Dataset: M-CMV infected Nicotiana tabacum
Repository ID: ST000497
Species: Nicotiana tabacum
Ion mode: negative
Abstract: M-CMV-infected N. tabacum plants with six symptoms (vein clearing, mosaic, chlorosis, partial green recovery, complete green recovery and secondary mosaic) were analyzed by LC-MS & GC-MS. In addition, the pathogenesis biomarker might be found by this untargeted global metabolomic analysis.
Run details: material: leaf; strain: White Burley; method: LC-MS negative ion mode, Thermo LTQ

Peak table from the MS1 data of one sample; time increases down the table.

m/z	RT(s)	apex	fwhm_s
812.5	368	8.1e2	4
796.7	369	4.1e3	9
337.5	369	2.7e3	3
399.3	369	2.0e3	6
957.3	369	2.0e3	5
857.1	369	1.5e3	8
944.6	369	1.4e3	5
798.6	369	1.3e3	8
978.7	369	1.2e3	4
952.6	369	1.2e3	9
897.4	369	1.1e3	6
844.6	369	1.0e3	4
469.5	369	7.2e2	3
515.4	369	6.3e2	4
925.5	369	3.9e3	11
545.6	369	1.3e3	10
139.1	369	1.2e3	11
895.3	369	1.1e3	4
251.3	369	1.0e3	10
621.7	369	9.1e2	2
521.6	369	8.3e2	5
388.5	370	2.1e3	3
956.2	370	1.6e3	5
439.5	370	1.5e3	5
829.6	370	2.2e3	5
805.6	370	2.0e3	8
587.7	370	1.8e3	5
856.5	370	1.6e3	11
693.6	370	1.3e3	5
909.7	370	1.2e3	3
341.4	370	1.1e3	7
438.5	370	9.8e2	4
607.5	371	3.3e3	4
595.6	371	3.2e3	9
780.6	371	3.1e3	7
735.7	371	3.0e3	3
474.6	371	2.9e3	4
927.5	371	2.9e3	8
664.0	371	2.5e3	3
849.7	371	2.2e3	5
797.7	371	2.1e3	8
668.8	371	2.1e3	9
980.4	371	2.0e3	8
651.9	371	1.9e3	2
931.5	371	1.9e3	2
768.6	371	1.6e3	7
160.1	371	1.3e3	2
687.8	371	1.3e3	6
547.6	371	1.1e3	2
922.9	371	4.1e3	2
355.9	371	2.9e3	3
609.5	371	1.9e3	7
851.9	371	1.8e3	6
635.1	371	1.8e3	5
552.7	371	1.7e3	9
697.7	371	1.6e3	7
505.5	371	1.5e3	8
755.6	371	1.4e3	2
784.4	371	1.2e3	6
840.5	371	1.2e3	3
649.2	371	9.4e2	5
892.6	372	4.3e3	6
354.9	372	3.2e3	9
744.9	372	2.8e3	6
857.7	372	2.1e3	5
632.9	372	1.9e3	5
148.1	372	1.4e3	19
323.5	372	1.3e3	5
396.1	372	1.2e3	7
231.3	372	1.1e3	4
880.9	372	1.0e3	2
491.2	372	9.8e2	7
988.0	372	2.2e3	5
805.0	372	1.9e3	2
299.5	372	1.7e3	4
392.9	372	1.7e3	8
982.4	372	1.7e3	4
703.6	372	1.3e3	5
728.8	372	1.1e3	9
910.5	372	1.0e3	4
398.8	373	4.4e3	3
369.2	373	3.5e3	4
884.4	373	3.1e3	5
967.6	373	2.9e3	4
822.1	373	2.2e3	3
919.8	373	2.0e3	4
694.9	373	2.0e3	8
767.6	373	1.9e3	4
395.4	373	1.8e3	3
799.6	373	1.8e3	13
988.8	373	1.6e3	4
553.5	373	1.6e3	10
865.5	373	1.4e3	6
267.3	373	1.2e3	7
975.6	373	1.2e3	5
416.3	373	1.0e3	4
685.6	373	3.4e3	4
817.0	373	3.2e3	4
153.1	373	2.9e3	2
667.7	373	2.9e3	12
596.6	373	2.6e3	10
985.8	373	2.5e3	7
681.8	373	2.4e3	8
676.5	373	2.2e3	3
769.8	373	2.2e3	3
301.3	373	2.2e3	2
806.6	373	2.0e3	4
421.5	373	1.9e3	4
609.9	373	1.7e3	5
443.6	373	1.5e3	5
413.3	373	1.1e3	4
300.4	373	1.1e3	3
340.5	373	7.6e2	6
743.5	373	4.1e3	2
757.2	373	4.0e3	3
955.9	373	3.6e3	3
326.4	373	3.5e3	3
625.6	373	3.3e3	2
265.4	373	3.2e3	2
785.7	373	3.1e3	3
715.8	373	3.1e3	4
765.7	373	2.7e3	6
739.8	373	2.7e3	2
585.5	373	2.4e3	5
215.3	373	2.3e3	3
963.5	373	2.1e3	4
507.6	373	2.0e3	3
650.8	373	2.0e3	8
493.7	373	1.8e3	3
837.4	373	1.8e3	4
782.7	373	1.7e3	4
958.4	373	1.4e3	7
479.5	373	1.4e3	5
855.9	373	1.3e3	4
733.8	374	4.7e3	5
109.0	374	4.1e3	17
381.3	374	3.5e3	5
537.4	374	3.2e3	3
389.3	374	3.1e3	6
607.1	374	2.8e3	3
727.6	374	2.6e3	4
969.4	374	2.6e3	4
949.1	374	2.5e3	2
867.6	374	2.1e3	5
916.6	374	2.1e3	5
824.7	374	2.0e3	7
803.8	374	1.9e3	4
456.0	374	1.9e3	3
965.5	374	1.8e3	2
781.5	374	1.6e3	8
271.4	374	1.6e3	26
361.6	374	1.5e3	12
866.6	374	1.4e3	9
945.1	374	1.3e3	4
358.3	374	1.3e3	6
894.5	374	1.3e3	2
977.3	374	1.2e3	2
989.7	374	1.0e3	4
453.6	374	7.1e2	2
709.8	374	4.6e3	5
664.8	374	4.2e3	17
752.5	374	3.2e3	3
683.7	374	3.0e3	4
627.7	374	2.5e3	2
853.2	374	2.4e3	3
986.9	374	2.0e3	8
907.6	374	1.8e3	7
825.1	374	1.6e3	3
429.2	374	1.5e3	4
456.3	374	1.3e3	7
451.4	374	1.2e3	8
598.5	374	1.1e3	5
801.9	374	1.1e3	7
882.5	374	8.3e2	4
513.0	374	7.2e2	7
220.2	374	7.1e2	19
920.6	374	5.3e2	5
774.6	375	3.4e3	2
754.5	375	2.9e3	4
721.7	375	2.7e3	2
776.6	375	1.8e3	3
175.1	375	1.7e3	11
729.7	375	1.7e3	3
535.6	375	1.5e3	15
863.7	375	9.8e2	3
191.1	375	9.2e2	27
461.4	375	8.7e2	5
840.3	375	8.4e2	2
355.5	375	3.5e3	2
103.0	375	3.5e3	45
915.5	375	3.4e3	3
870.6	375	3.3e3	2
172.4	375	2.3e3	3
701.3	375	1.7e3	1
766.8	375	1.3e3	3
704.9	375	9.8e2	5
908.2	375	8.2e2	3
508.5	375	7.8e2	4
897.3	375	6.3e2	2
635.6	375	5.6e2	4
